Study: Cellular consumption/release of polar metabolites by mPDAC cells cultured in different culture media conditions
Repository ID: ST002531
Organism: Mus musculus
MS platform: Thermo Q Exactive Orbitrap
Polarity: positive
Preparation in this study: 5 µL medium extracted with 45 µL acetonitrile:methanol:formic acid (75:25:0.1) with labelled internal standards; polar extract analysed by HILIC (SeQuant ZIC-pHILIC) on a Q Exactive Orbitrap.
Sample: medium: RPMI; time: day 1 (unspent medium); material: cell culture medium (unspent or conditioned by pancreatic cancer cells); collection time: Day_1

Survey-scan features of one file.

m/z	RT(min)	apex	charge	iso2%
129.055	10.51	9.4e4	-	-
130.464	10.51	9.2e4	-	-
107.608	10.51	7.8e4	-	-
239.149	10.51	7.4e4	-	-
153.098	10.53	3.7e5	-	-
334.093	10.53	1.8e5	-	-
295.114	10.53	7.5e4	-	-
339.346	10.55	4.2e5	-	-
242.136	10.55	3.2e5	-	-
162.613	10.55	3.2e5	-	-
159.577	10.55	2.3e5	-	-
356.075	10.55	1.6e5	-	-
103.087	10.55	1.3e5	-	-
260.075	10.55	1.3e5	-	-
336.327	10.55	1.1e5	-	-
303.140	10.55	6.1e4	-	-
121.088	10.57	1.9e5	-	-
523.455	10.57	1.1e5	-	-
208.128	10.57	9.3e4	-	-
319.162	10.59	4.5e5	-	-
120.102	10.59	3.2e5	-	-
438.071	10.59	3.2e5	-	-
167.093	10.59	2.3e5	-	-
129.076	10.59	1.3e5	-	-
170.129	10.59	1.2e5	-	-
360.002	10.59	1.0e5	-	-
182.082	10.59	9.4e4	-	-
865.331	10.59	9.2e4	-	-
84.064	10.59	8.4e4	-	-
159.636	10.59	8.3e4	-	-
384.586	10.59	8.0e4	-	-
252.145	10.59	7.8e4	-	-
245.150	10.59	5.8e4	-	-
150.086	10.61	6.4e5	-	-
179.085	10.61	4.7e5	-	-
175.072	10.61	2.1e5	-	-
337.042	10.61	1.8e5	-	-
139.056	10.61	1.5e5	-	-
346.101	10.61	1.2e5	-	-
153.051	10.61	1.2e5	-	-
157.061	10.61	9.5e4	-	-
363.038	10.61	9.3e4	-	-
213.160	10.61	9.1e4	-	-
184.109	10.61	7.1e4	-	-
392.289	10.61	7.0e4	-	-
647.459	10.61	6.5e4	-	-
143.511	10.61	6.3e4	-	-
100.087	10.61	4.9e4	-	-
284.161	10.61	4.5e4	-	-
91.050	10.63	5.7e5	-	-
178.009	10.63	4.6e5	-	-
296.213	10.63	4.5e5	-	-
290.137	10.63	3.1e5	-	-
341.055	10.63	2.8e5	-	-
160.041	10.63	2.8e5	-	-
116.035	10.63	1.7e5	-	-
216.036	10.63	1.7e5	-	-
223.049	10.63	1.7e5	-	-
202.071	10.63	1.7e5	-	-
152.102	10.63	1.1e5	-	-
313.057	10.63	1.0e5	-	-
460.053	10.63	8.6e4	-	-
168.123	10.63	6.9e4	-	-
163.634	10.63	6.7e4	-	-
132.912	10.63	6.2e4	-	-
120.048	10.65	4.3e5	-	-
76.031	10.65	2.4e5	-	-
88.039	10.65	2.2e5	-	-
161.075	10.65	2.0e5	-	-
169.098	10.65	9.0e4	-	-
167.082	10.65	6.9e4	-	-
156.027	10.65	6.4e4	-	-
138.063	10.67	2.4e5	-	-
147.071	10.67	2.1e5	-	-
319.073	10.67	1.3e5	-	-
283.123	10.67	1.0e5	-	-
102.128	10.67	7.3e4	-	-
306.132	10.67	7.2e4	-	-
273.120	10.67	7.1e4	-	-
215.095	10.69	4.5e4	-	-
325.171	10.71	1.8e5	-	-
204.005	10.71	1.6e5	-	-
280.134	10.71	1.3e5	-	-
151.063	10.71	6.9e4	-	-
224.344	10.71	5.2e4	-	-
190.050	10.71	5.1e4	-	-
318.301	10.71	4.4e4	-	-
216.124	10.71	4.3e4	-	-
258.139	10.73	1.1e5	-	-
503.163	10.73	7.7e4	-	-
300.202	10.73	5.8e4	-	-
199.170	10.73	4.9e4	-	-
321.151	10.75	4.1e5	-	-
332.186	10.75	1.2e5	-	-
151.097	10.75	8.9e4	-	-
113.157	10.75	7.9e4	-	-
142.087	10.75	7.4e4	-	-
274.093	10.77	9.4e4	-	-
326.197	10.77	7.7e4	-	-
141.079	10.77	7.7e4	-	-
